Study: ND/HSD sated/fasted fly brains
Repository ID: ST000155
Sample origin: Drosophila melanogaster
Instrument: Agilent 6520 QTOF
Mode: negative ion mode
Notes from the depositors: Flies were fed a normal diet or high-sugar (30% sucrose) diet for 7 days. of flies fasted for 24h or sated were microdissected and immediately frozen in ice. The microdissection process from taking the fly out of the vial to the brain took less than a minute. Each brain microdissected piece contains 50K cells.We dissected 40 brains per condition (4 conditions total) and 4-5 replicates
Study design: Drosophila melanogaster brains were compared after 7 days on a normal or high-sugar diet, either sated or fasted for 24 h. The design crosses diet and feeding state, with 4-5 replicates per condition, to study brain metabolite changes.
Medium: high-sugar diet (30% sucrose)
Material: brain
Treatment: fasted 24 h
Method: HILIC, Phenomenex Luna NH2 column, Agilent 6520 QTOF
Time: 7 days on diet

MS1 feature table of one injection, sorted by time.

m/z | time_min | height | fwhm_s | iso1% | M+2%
253.021 | 1.42 | 9.3e2 | 12 | - | -
395.868 | 1.42 | 7.1e2 | 15 | - | -
380.904 | 1.43 | 7.2e2 | 13 | - | -
475.846 | 1.45 | 6.3e2 | 6 | - | -
192.903 | 1.48 | 1.6e3 | 44 | - | -
288.909 | 1.48 | 1.5e3 | 20 | - | -
352.858 | 1.48 | 7.3e2 | 18 | - | -
176.928 | 1.50 | 1.2e3 | 35 | - | -
380.895 | 1.50 | 6.3e2 | 14 | - | -
727.993 | 1.52 | 7.6e2 | 18 | - | -
285.045 | 1.53 | 1.3e3 | 17 | - | -
186.972 | 1.53 | 9.7e2 | 8 | - | -
254.902 | 1.53 | 8.9e2 | 17 | - | -
358.880 | 1.55 | 7.8e2 | 29 | - | -
261.057 | 1.57 | 7.2e2 | 11 | - | -
138.019 | 1.58 | 7.4e2 | 6 | - | -
112.985 | 1.58 | 6.6e2 | 22 | - | -
529.462 | 1.60 | 7.1e2 | 8 | - | -
235.181 | 1.62 | 1.2e3 | 13 | - | -
637.586 | 1.62 | 8.2e2 | 9 | - | -
388.812 | 1.62 | 7.3e2 | 16 | - | -
622.543 | 1.62 | 6.4e2 | 11 | - | -
635.289 | 1.62 | 6.3e2 | 9 | - | -
165.039 | 1.63 | 2.0e3 | 11 | - | -
681.299 | 1.63 | 2.0e3 | 7 | 60 | -
313.080 | 1.63 | 1.8e3 | 44 | - | -
431.140 | 1.63 | 1.3e3 | 8 | - | -
609.556 | 1.63 | 1.2e3 | 11 | - | -
610.552 | 1.63 | 9.1e2 | 12 | - | -
714.412 | 1.63 | 8.8e2 | 9 | 68 | -
382.250 | 1.63 | 7.1e2 | 7 | - | -
297.124 | 1.63 | 6.9e2 | 5 | - | -
581.527 | 1.63 | 6.4e2 | 8 | - | -
199.169 | 1.65 | 1.0e3 | 19 | - | -
585.340 | 1.65 | 8.4e2 | 9 | - | -
459.324 | 1.65 | 8.0e2 | 9 | - | -
227.202 | 1.67 | 1.6e3 | 15 | - | -
364.357 | 1.67 | 1.2e3 | 8 | - | -
129.091 | 1.67 | 1.0e3 | 28 | - | -
807.994 | 1.67 | 9.0e2 | 13 | - | -
508.478 | 1.68 | 1.8e3 | 6 | 40 | -
562.522 | 1.68 | 1.5e3 | 5 | - | -
507.486 | 1.68 | 1.4e3 | 8 | - | -
473.282 | 1.68 | 1.3e3 | 11 | - | -
593.575 | 1.68 | 1.1e3 | 7 | - | -
549.531 | 1.68 | 9.7e2 | 9 | - | -
94.981 | 1.68 | 9.3e2 | 13 | - | -
256.237 | 1.68 | 8.2e2 | 33 | - | -
577.563 | 1.68 | 8.1e2 | 7 | - | -
1042.041 | 1.68 | 7.9e2 | 54 | - | -
510.489 | 1.68 | 7.2e2 | 4 | - | -
389.266 | 1.70 | 2.0e3 | 9 | - | -
598.512 | 1.70 | 2.0e3 | 12 | - | -
544.453 | 1.70 | 1.9e3 | 8 | - | -
310.307 | 1.70 | 1.3e3 | 6 | - | -
404.305 | 1.70 | 1.2e3 | 7 | - | -
334.311 | 1.70 | 1.1e3 | 4 | - | -
545.454 | 1.70 | 1.1e3 | 10 | - | -
177.043 | 1.70 | 1.1e3 | 18 | - | -
292.890 | 1.70 | 1.0e3 | 10 | - | -
428.343 | 1.70 | 8.7e2 | 38 | - | -
594.511 | 1.70 | 8.5e2 | 18 | - | -
397.351 | 1.70 | 8.2e2 | 11 | - | -
209.066 | 1.70 | 7.6e2 | 15 | - | -
543.461 | 1.72 | 1.4e3 | 9 | - | -
585.510 | 1.72 | 1.2e3 | 8 | - | -
350.305 | 1.72 | 1.0e3 | 7 | - | -
219.174 | 1.72 | 1.0e3 | 5 | - | -
586.504 | 1.72 | 9.7e2 | 9 | - | -
390.292 | 1.72 | 8.5e2 | 13 | - | -
587.508 | 1.72 | 8.2e2 | 7 | - | -
325.222 | 1.72 | 6.6e2 | 7 | - | -
316.243 | 1.73 | 1.7e3 | 7 | - | -
321.217 | 1.73 | 1.1e3 | 25 | - | -
669.162 | 1.73 | 1.1e3 | 10 | - | -
226.146 | 1.73 | 1.0e3 | 6 | - | -
235.179 | 1.73 | 9.7e2 | 13 | - | -
297.046 | 1.73 | 8.3e2 | 7 | - | -
577.340 | 1.73 | 7.4e2 | 12 | - | -
804.575 | 1.75 | 2.0e3 | 8 | 68 | 60
411.273 | 1.75 | 1.9e3 | 33 | 31 | -
334.235 | 1.75 | 1.9e3 | 5 | - | -
375.205 | 1.75 | 1.5e3 | 8 | - | -
401.266 | 1.75 | 1.2e3 | 34 | - | -
720.452 | 1.75 | 1.1e3 | 6 | - | -
689.461 | 1.75 | 1.0e3 | 5 | - | -
770.565 | 1.75 | 9.5e2 | 31 | - | -
380.218 | 1.75 | 9.4e2 | 4 | - | -
784.583 | 1.75 | 8.1e2 | 5 | - | -
337.209 | 1.75 | 7.4e2 | 10 | - | -
645.120 | 1.75 | 7.1e2 | 6 | - | -
706.994 | 1.75 | 7.0e2 | 51 | - | -
707.457 | 1.75 | 6.7e2 | 14 | - | -
726.514 | 1.75 | 6.6e2 | 4 | - | -
657.460 | 1.77 | 1.6e3 | 7 | 38 | -
768.550 | 1.77 | 1.4e3 | 14 | - | -
674.474 | 1.77 | 1.1e3 | 6 | - | -
352.246 | 1.77 | 1.1e3 | 19 | - | -
958.975 | 1.77 | 1.1e3 | 29 | - | -
311.241 | 1.77 | 1.0e3 | 14 | - | -
803.565 | 1.77 | 1.0e3 | 9 | - | -
833.607 | 1.77 | 9.2e2 | 8 | - | -
362.210 | 1.77 | 9.0e2 | 10 | - | -
326.235 | 1.77 | 8.6e2 | 10 | - | -
829.579 | 1.77 | 8.5e2 | 9 | - | -
200.128 | 1.77 | 7.7e2 | 11 | - | -
208.132 | 1.77 | 7.4e2 | 13 | - | -
423.153 | 1.77 | 7.1e2 | 11 | - | -
645.467 | 1.77 | 7.0e2 | 17 | - | -
763.520 | 1.77 | 6.5e2 | 7 | - | -
766.526 | 1.78 | 1.8e3 | 31 | - | -
671.460 | 1.78 | 1.7e3 | 15 | - | -
762.529 | 1.78 | 1.4e3 | 14 | - | -
765.541 | 1.78 | 1.2e3 | 10 | - | -
721.471 | 1.78 | 1.2e3 | 8 | - | -
691.464 | 1.78 | 1.0e3 | 12 | - | -
209.070 | 1.78 | 7.9e2 | 12 | - | -
275.106 | 1.80 | 1.0e3 | 14 | - | -
174.058 | 1.80 | 7.5e2 | 33 | - | -
578.344 | 1.82 | 1.6e3 | 7 | 42 | -
581.349 | 1.82 | 1.5e3 | 5 | - | -
765.530 | 1.82 | 1.1e3 | 9 | - | -
878.554 | 1.82 | 9.8e2 | 35 | 74 | -
732.516 | 1.82 | 6.8e2 | 5 | - | -
433.238 | 1.82 | 6.6e2 | 8 | - | -
852.537 | 1.83 | 1.5e3 | 33 | 52 | -
122.967 | 1.83 | 1.1e3 | 36 | - | -
830.594 | 1.83 | 1.1e3 | 4 | - | -
552.331 | 1.83 | 9.5e2 | 10 | - | -
676.475 | 1.83 | 6.3e2 | 10 | - | -
253.034 | 1.85 | 1.7e3 | 12 | - | -
193.053 | 1.85 | 1.6e3 | 46 | - | -
473.280 | 1.85 | 1.5e3 | 10 | - | -
631.488 | 1.85 | 1.4e3 | 13 | - | -
826.538 | 1.85 | 1.1e3 | 24 | - | -
192.903 | 1.85 | 1.0e3 | 26 | - | -
693.451 | 1.85 | 1.0e3 | 9 | - | -
208.933 | 1.85 | 9.3e2 | 11 | - | -
767.525 | 1.85 | 8.5e2 | 20 | - | -
850.495 | 1.85 | 8.2e2 | 4 | - | -
633.495 | 1.85 | 8.0e2 | 10 | - | -
686.482 | 1.87 | 1.9e3 | 4 | - | -
700.509 | 1.87 | 1.7e3 | 18 | 61 | -
721.482 | 1.87 | 1.3e3 | 8 | 68 | -
754.561 | 1.87 | 1.2e3 | 18 | - | -
724.510 | 1.87 | 1.1e3 | 15 | - | -
710.473 | 1.87 | 1.1e3 | 9 | 69 | -
679.316 | 1.87 | 1.0e3 | 22 | - | -
685.525 | 1.87 | 1.0e3 | 16 | - | -
254.959 | 1.87 | 9.4e2 | 16 | - | -
325.023 | 1.87 | 7.6e2 | 10 | - | -
700.299 | 1.87 | 6.4e2 | 8 | - | -
596.334 | 1.88 | 1.7e3 | 30 | - | -
233.045 | 1.88 | 1.6e3 | 22 | - | -
720.485 | 1.88 | 1.3e3 | 11 | - | -
431.142 | 1.88 | 1.1e3 | 9 | - | -
719.510 | 1.88 | 9.3e2 | 6 | - | -
824.539 | 1.88 | 7.9e2 | 8 | - | -
204.913 | 1.88 | 7.7e2 | 12 | - | -
735.456 | 1.88 | 6.4e2 | 13 | - | -
138.940 | 1.90 | 1.3e3 | 39 | - | -
414.294 | 1.90 | 9.6e2 | 8 | - | -
254.902 | 1.90 | 7.4e2 | 16 | - | -
254.091 | 1.90 | 7.4e2 | 11 | - | -
609.556 | 1.92 | 9.0e2 | 19 | - | -
286.910 | 1.92 | 8.6e2 | 14 | - | -
209.065 | 1.92 | 7.2e2 | 7 | - | -
315.265 | 1.92 | 6.6e2 | 15 | - | -
581.342 | 1.93 | 1.9e3 | 25 | - | -
233.923 | 1.93 | 7.3e2 | 8 | - | -
459.329 | 1.95 | 7.6e2 | 8 | - | -
293.174 | 1.95 | 6.7e2 | 12 | - | -
615.533 | 1.95 | 6.3e2 | 18 | - | -
176.982 | 1.97 | 1.5e3 | 16 | - | -
177.040 | 1.97 | 1.3e3 | 63 | - | -
796.561 | 1.97 | 7.9e2 | 4 | - | -
240.059 | 1.97 | 7.2e2 | 17 | - | -
212.910 | 1.97 | 7.0e2 | 8 | - | -
693.454 | 1.98 | 7.5e2 | 22 | - | -
368.234 | 1.98 | 7.0e2 | 7 | - | -
380.217 | 1.98 | 6.8e2 | 9 | - | -
652.599 | 2.00 | 1.9e3 | 25 | - | -
473.274 | 2.00 | 9.1e2 | 4 | - | -
849.605 | 2.02 | 1.7e3 | 33 | - | -
338.268 | 2.02 | 1.6e3 | 33 | - | -
768.543 | 2.02 | 1.1e3 | 30 | - | -
416.301 | 2.02 | 1.0e3 | 8 | - | -
590.486 | 2.02 | 8.1e2 | 9 | - | -
59.085 | 2.02 | 7.4e2 | 44 | - | -
270.882 | 2.02 | 7.1e2 | 21 | - | -
365.234 | 2.02 | 6.7e2 | 14 | - | -
524.276 | 2.03 | 1.6e3 | 24 | - | -
614.539 | 2.03 | 7.5e2 | 28 | - | -
368.320 | 2.03 | 6.7e2 | 15 | - | -
389.271 | 2.05 | 1.4e3 | 9 | - | -
854.555 | 2.05 | 1.1e3 | 36 | - | -
549.534 | 2.05 | 9.1e2 | 28 | - | -
149.008 | 2.05 | 8.1e2 | 23 | - | -
669.449 | 2.05 | 7.7e2 | 35 | - | -
722.477 | 2.05 | 7.3e2 | 19 | - | -
248.975 | 2.07 | 1.3e3 | 8 | - | -
538.518 | 2.07 | 1.3e3 | 20 | 43 | -
394.219 | 2.07 | 1.2e3 | 11 | - | -
193.055 | 2.07 | 1.1e3 | 8 | - | -
827.600 | 2.07 | 9.6e2 | 10 | - | -
631.549 | 2.07 | 8.3e2 | 22 | - | -
802.565 | 2.07 | 7.6e2 | 23 | - | -
721.481 | 2.07 | 7.4e2 | 8 | - | -
622.544 | 2.07 | 6.9e2 | 16 | - | -
851.496 | 2.07 | 6.7e2 | 19 | - | -
360.198 | 2.07 | 6.7e2 | 17 | - | -
570.469 | 2.08 | 1.8e3 | 30 | - | -
795.567 | 2.08 | 1.5e3 | 20 | - | -
508.480 | 2.08 | 1.2e3 | 21 | - | -
618.514 | 2.08 | 9.5e2 | 15 | - | -
297.049 | 2.08 | 9.0e2 | 41 | - | -
765.532 | 2.08 | 8.8e2 | 16 | - | -
392.247 | 2.08 | 8.1e2 | 7 | - | -
208.131 | 2.08 | 7.5e2 | 17 | - | -
780.549 | 2.08 | 7.2e2 | 33 | - | -
673.474 | 2.10 | 1.6e3 | 42 | 64 | -
326.236 | 2.10 | 1.3e3 | 20 | - | -
414.297 | 2.10 | 9.8e2 | 12 | - | -
364.359 | 2.10 | 9.6e2 | 17 | - | -
201.125 | 2.10 | 9.5e2 | 23 | - | -
831.601 | 2.10 | 9.4e2 | 16 | - | -
210.148 | 2.10 | 9.0e2 | 51 | - | -
529.459 | 2.10 | 8.2e2 | 25 | - | -
208.937 | 2.10 | 7.7e2 | 6 | - | -
209.068 | 2.10 | 7.0e2 | 5 | - | -
170.118 | 2.12 | 2.0e3 | 38 | - | -
338.333 | 2.12 | 1.8e3 | 29 | - | -
698.477 | 2.12 | 1.6e3 | 24 | - | -
199.162 | 2.12 | 1.6e3 | 19 | - | -
723.494 | 2.12 | 1.4e3 | 35 | - | -
546.458 | 2.12 | 1.2e3 | 42 | - | -
701.506 | 2.12 | 1.1e3 | 7 | - | -
828.585 | 2.12 | 1.1e3 | 22 | - | -
534.489 | 2.12 | 1.1e3 | 21 | - | -
567.537 | 2.12 | 9.3e2 | 18 | - | -
616.509 | 2.12 | 9.2e2 | 23 | - | -
850.500 | 2.12 | 8.6e2 | 12 | - | -
168.965 | 2.12 | 8.4e2 | 9 | - | -
805.575 | 2.12 | 8.2e2 | 19 | - | -
267.109 | 2.12 | 8.0e2 | 10 | - | -
617.509 | 2.12 | 6.8e2 | 8 | - | -
544.454 | 2.13 | 1.8e3 | 34 | - | -
597.515 | 2.13 | 1.6e3 | 14 | - | -
725.512 | 2.13 | 1.3e3 | 36 | - | -
806.569 | 2.13 | 1.2e3 | 26 | - | -
386.256 | 2.13 | 1.2e3 | 48 | - | -
473.277 | 2.13 | 1.1e3 | 9 | - | -
675.484 | 2.13 | 9.2e2 | 11 | - | -
733.503 | 2.13 | 7.3e2 | 8 | - | -
293.171 | 2.13 | 7.2e2 | 9 | - | -
586.509 | 2.13 | 7.0e2 | 25 | - | -
587.512 | 2.13 | 6.3e2 | 6 | - | -
832.588 | 2.15 | 1.8e3 | 22 | 56 | 86
756.557 | 2.15 | 1.7e3 | 12 | 62 | -
402.309 | 2.15 | 1.6e3 | 20 | - | -
830.598 | 2.15 | 1.4e3 | 25 | - | -
823.586 | 2.15 | 1.2e3 | 35 | - | -
247.045 | 2.15 | 1.2e3 | 19 | - | -
593.578 | 2.15 | 1.1e3 | 24 | - | -
316.242 | 2.15 | 1.0e3 | 14 | - | -
350.303 | 2.15 | 1.0e3 | 18 | - | -
721.473 | 2.15 | 8.8e2 | 25 | - | -
880.570 | 2.15 | 8.1e2 | 24 | - | -
368.244 | 2.15 | 7.7e2 | 8 | - | -
422.161 | 2.15 | 7.4e2 | 11 | - | -
653.578 | 2.15 | 6.8e2 | 8 | - | -
853.535 | 2.15 | 6.6e2 | 14 | - | -
812.544 | 2.17 | 2.0e3 | 36 | 52 | -
671.465 | 2.17 | 1.9e3 | 31 | 58 | -
310.305 | 2.17 | 1.6e3 | 15 | - | -
543.463 | 2.17 | 1.5e3 | 21 | - | -
352.244 | 2.17 | 1.4e3 | 29 | - | -
613.541 | 2.17 | 1.3e3 | 28 | - | -
804.570 | 2.17 | 1.2e3 | 19 | - | -
334.307 | 2.17 | 1.1e3 | 22 | - | -
782.567 | 2.17 | 1.1e3 | 35 | 55 | 103
359.226 | 2.17 | 1.0e3 | 12 | - | -
724.502 | 2.17 | 9.9e2 | 21 | - | -
674.266 | 2.17 | 9.8e2 | 16 | - | -
858.585 | 2.17 | 9.6e2 | 17 | - | -
654.582 | 2.17 | 8.6e2 | 15 | - | -
375.288 | 2.17 | 8.2e2 | 17 | - | -
860.599 | 2.17 | 7.9e2 | 20 | 60 | -
459.323 | 2.17 | 7.9e2 | 16 | - | -
540.271 | 2.17 | 7.8e2 | 27 | - | -
269.033 | 2.17 | 7.3e2 | 11 | - | -
585.511 | 2.18 | 1.5e3 | 31 | - | -
423.153 | 2.18 | 1.3e3 | 20 | - | -
321.215 | 2.18 | 1.2e3 | 13 | - | -
350.299 | 2.18 | 1.1e3 | 9 | - | -
284.277 | 2.18 | 1.1e3 | 21 | - | -
704.464 | 2.18 | 1.1e3 | 18 | - | -
306.208 | 2.18 | 9.0e2 | 33 | - | -
247.047 | 2.18 | 8.6e2 | 8 | - | -
786.551 | 2.18 | 8.4e2 | 14 | - | -
645.459 | 2.18 | 8.1e2 | 13 | - | -
655.581 | 2.18 | 7.7e2 | 22 | - | -
856.568 | 2.18 | 7.4e2 | 22 | - | -
557.480 | 2.18 | 7.3e2 | 15 | - | -
277.229 | 2.20 | 1.8e3 | 36 | - | -
199.157 | 2.20 | 1.8e3 | 15 | - | -
302.283 | 2.20 | 1.6e3 | 29 | - | -
98.952 | 2.20 | 1.4e3 | 39 | - | -
331.223 | 2.20 | 1.2e3 | 21 | - | -
667.316 | 2.20 | 9.3e2 | 23 | - | -
371.257 | 2.20 | 8.8e2 | 31 | - | -
277.123 | 2.20 | 8.3e2 | 10 | - | -
713.491 | 2.20 | 7.7e2 | 8 | - | -
691.458 | 2.20 | 7.6e2 | 13 | - | -
318.238 | 2.20 | 6.8e2 | 21 | - | -
758.565 | 2.22 | 1.9e3 | 26 | - | -
324.232 | 2.22 | 1.9e3 | 35 | - | -
389.265 | 2.22 | 1.6e3 | 17 | - | -
363.229 | 2.22 | 1.5e3 | 35 | - | -
333.232 | 2.22 | 1.4e3 | 34 | - | -
394.218 | 2.22 | 1.4e3 | 15 | - | -
827.610 | 2.22 | 9.1e2 | 10 | - | -
618.513 | 2.22 | 7.9e2 | 12 | - | -
184.133 | 2.22 | 6.9e2 | 4 | - | -
392.252 | 2.22 | 6.9e2 | 10 | - | -
538.516 | 2.23 | 1.0e3 | 20 | - | -
215.139 | 2.23 | 9.9e2 | 43 | - | -
226.145 | 2.23 | 8.7e2 | 17 | - | -
399.251 | 2.25 | 1.1e3 | 40 | - | -
321.220 | 2.25 | 9.5e2 | 14 | - | -
311.239 | 2.27 | 1.3e3 | 25 | - | -
316.243 | 2.27 | 8.0e2 | 7 | - | -
303.203 | 2.27 | 6.8e2 | 26 | - | -
219.174 | 2.28 | 1.9e3 | 29 | - | -
417.263 | 2.28 | 8.7e2 | 6 | - | -
390.266 | 2.28 | 8.4e2 | 9 | - | -
334.303 | 2.28 | 6.7e2 | 7 | - | -
267.109 | 2.28 | 6.4e2 | 12 | - | -
253.038 | 2.30 | 1.1e3 | 11 | - | -
376.209 | 2.30 | 8.6e2 | 7 | - | -
446.201 | 2.30 | 7.9e2 | 24 | - | -
177.040 | 2.30 | 7.5e2 | 6 | - | -
227.201 | 2.32 | 1.8e3 | 48 | - | -
373.276 | 2.32 | 1.4e3 | 10 | - | -
365.229 | 2.32 | 1.2e3 | 30 | - | -
177.073 | 2.32 | 7.2e2 | 12 | - | -
117.000 | 2.32 | 6.7e2 | 19 | - | -
240.058 | 2.32 | 6.5e2 | 14 | - | -
250.143 | 2.32 | 6.3e2 | 21 | - | -
1030.012 | 2.33 | 1.4e3 | 130 | - | -
291.217 | 2.33 | 8.6e2 | 31 | - | -
61.989 | 2.33 | 8.0e2 | 19 | - | -
209.067 | 2.35 | 7.2e2 | 30 | - | -
306.205 | 2.35 | 6.7e2 | 21 | - | -
226.216 | 2.35 | 6.4e2 | 4 | - | -
192.902 | 2.37 | 9.9e2 | 26 | - | -
176.929 | 2.37 | 9.8e2 | 49 | - | -
270.878 | 2.38 | 1.0e3 | 23 | - | -
399.246 | 2.38 | 9.7e2 | 13 | - | -
285.099 | 2.38 | 8.4e2 | 19 | - | -
371.263 | 2.38 | 8.0e2 | 8 | - | -
544.447 | 2.40 | 1.0e3 | 12 | - | -
362.210 | 2.42 | 2.0e3 | 34 | - | -
378.218 | 2.42 | 1.9e3 | 29 | - | -
201.122 | 2.42 | 1.2e3 | 18 | - | -
235.176 | 2.42 | 1.1e3 | 6 | - | -
351.240 | 2.42 | 9.5e2 | 19 | - | -
395.214 | 2.43 | 2.0e3 | 35 | - | -
366.230 | 2.43 | 1.5e3 | 32 | - | -
379.215 | 2.43 | 1.5e3 | 13 | - | -
380.220 | 2.43 | 1.5e3 | 36 | - | -
423.154 | 2.43 | 1.3e3 | 9 | - | -
394.212 | 2.43 | 1.3e3 | 10 | - | -
201.125 | 2.43 | 1.0e3 | 14 | - | -
333.140 | 2.43 | 7.7e2 | 11 | - | -
673.468 | 2.43 | 7.6e2 | 8 | - | -
758.556 | 2.43 | 7.3e2 | 15 | - | -
241.214 | 2.43 | 6.5e2 | 15 | - | -
121.030 | 2.45 | 1.6e3 | 17 | - | -
375.207 | 2.45 | 1.6e3 | 34 | - | -
200.133 | 2.45 | 1.4e3 | 18 | - | -
326.235 | 2.45 | 1.4e3 | 24 | - | -
845.584 | 2.45 | 1.2e3 | 8 | - | -
373.260 | 2.45 | 1.1e3 | 10 | - | -
181.134 | 2.45 | 1.0e3 | 17 | - | -
208.133 | 2.45 | 1.0e3 | 11 | - | -
407.200 | 2.45 | 8.3e2 | 19 | - | -
237.106 | 2.45 | 8.1e2 | 20 | - | -
156.101 | 2.45 | 6.6e2 | 23 | - | -
155.063 | 2.45 | 6.6e2 | 10 | - | -
127.053 | 2.45 | 6.5e2 | 10 | - | -
168.963 | 2.47 | 2.0e3 | 21 | - | -
156.945 | 2.47 | 1.7e3 | 19 | - | -
129.091 | 2.47 | 1.6e3 | 23 | - | -
388.264 | 2.47 | 1.4e3 | 9 | - | -
337.214 | 2.47 | 1.4e3 | 22 | - | -
409.210 | 2.47 | 1.3e3 | 41 | - | -
112.985 | 2.47 | 1.3e3 | 15 | - | -
261.062 | 2.47 | 1.3e3 | 20 | - | -
867.001 | 2.47 | 1.2e3 | 16 | - | -
